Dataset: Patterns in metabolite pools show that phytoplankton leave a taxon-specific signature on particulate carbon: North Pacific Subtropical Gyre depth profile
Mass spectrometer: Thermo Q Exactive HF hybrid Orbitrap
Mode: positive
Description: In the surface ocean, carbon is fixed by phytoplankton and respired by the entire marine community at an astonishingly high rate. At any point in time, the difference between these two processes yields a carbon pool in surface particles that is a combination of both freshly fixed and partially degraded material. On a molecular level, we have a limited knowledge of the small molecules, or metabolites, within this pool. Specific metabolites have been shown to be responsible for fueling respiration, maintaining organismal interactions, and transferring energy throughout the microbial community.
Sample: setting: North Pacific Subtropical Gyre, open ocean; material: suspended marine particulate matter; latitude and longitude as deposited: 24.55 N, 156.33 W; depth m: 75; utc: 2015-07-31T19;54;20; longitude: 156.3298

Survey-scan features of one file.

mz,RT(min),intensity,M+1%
182.136,0.09,2.4e5,-
154.098,0.09,2.4e5,-
152.082,0.09,2.2e5,-
169.108,0.09,1.9e5,-
153.077,0.09,1.8e5,-
166.098,0.09,1.6e5,-
168.113,0.09,1.6e5,-
163.098,0.09,1.5e5,-
168.077,0.09,1.4e5,-
97.040,0.09,1.2e5,-
236.071,0.09,1.2e5,-
141.102,0.09,1.1e5,-
135.067,0.09,9.7e4,-
214.053,0.09,9.3e4,-
134.071,0.09,9.3e4,-
184.540,0.09,8.8e4,-
194.104,0.09,7.9e4,-
141.077,0.09,6.7e4,-
121.076,0.09,6.7e4,-
165.077,0.09,6.6e4,-
177.114,0.09,6.1e4,-
108.056,0.09,6.0e4,-
193.109,0.09,5.8e4,-
191.129,0.09,5.3e4,-
153.102,0.09,5.2e4,-
185.038,0.09,5.0e4,-
169.097,0.09,5.0e4,-
139.050,0.09,4.2e4,-
197.103,0.10,5.8e5,8
144.077,0.10,2.5e5,-
141.066,0.10,1.4e5,-
156.113,0.10,1.3e5,-
178.991,0.10,1.3e5,-
143.045,0.10,8.6e4,-
175.535,0.10,5.3e4,-
225.098,0.10,5.3e4,-
166.991,0.10,5.1e4,-
207.124,0.10,4.4e4,-
158.129,0.10,4.1e4,-
96.053,0.12,4.0e5,-
130.061,0.12,1.9e5,-
123.056,0.12,1.7e5,-
155.082,0.12,1.6e5,-
96.081,0.12,1.5e5,-
141.085,0.12,9.0e4,-
123.044,0.12,8.4e4,-
172.072,0.12,7.8e4,-
130.050,0.12,6.5e4,-
110.080,0.12,5.3e4,-
137.107,0.12,5.1e4,-
100.040,0.12,6.0e5,-
159.077,0.12,1.2e5,-
153.066,0.12,5.9e4,-
187.119,0.12,4.9e4,-
100.051,0.13,2.9e5,-
147.080,0.13,4.5e4,-
115.076,0.13,6.8e5,-
201.123,0.14,4.4e4,-
170.961,0.14,4.1e4,-
98.985,0.14,1.0e5,-
169.141,0.14,6.3e4,-
163.071,0.15,1.8e5,-
186.087,0.15,1.5e5,-
214.115,0.15,8.7e4,-
183.988,0.15,7.2e4,-
105.066,0.15,6.2e4,-
131.118,0.15,4.6e4,-
213.135,0.15,4.4e4,-
100.087,0.15,6.1e5,-
113.108,0.15,5.8e5,-
172.108,0.15,3.3e5,-
157.097,0.15,1.7e5,-
184.108,0.15,1.0e5,-
170.129,0.15,8.5e4,-
131.070,0.15,7.8e4,-
137.025,0.15,7.0e4,-
238.130,0.15,6.5e4,-
189.135,0.15,6.4e4,-
132.113,0.15,6.3e4,-
171.076,0.15,6.2e4,-
160.072,0.15,5.5e4,-
288.013,0.15,4.4e4,-
98.048,0.15,4.1e4,-
116.079,0.15,4.1e4,-
129.091,0.16,5.3e5,-
176.554,0.16,1.3e5,-
117.022,0.16,4.7e4,-
143.107,0.16,4.9e5,-
97.065,0.16,4.1e5,-
94.006,0.16,8.2e4,-
142.159,0.16,8.0e4,-
162.969,0.16,5.8e4,-
105.034,0.16,5.1e4,-
127.076,0.17,2.8e5,-
103.095,0.17,1.1e5,-
108.045,0.17,8.1e4,-
151.075,0.17,6.7e4,-
117.091,0.17,5.6e4,-
196.550,0.17,4.3e4,-
95.086,0.18,3.7e5,-
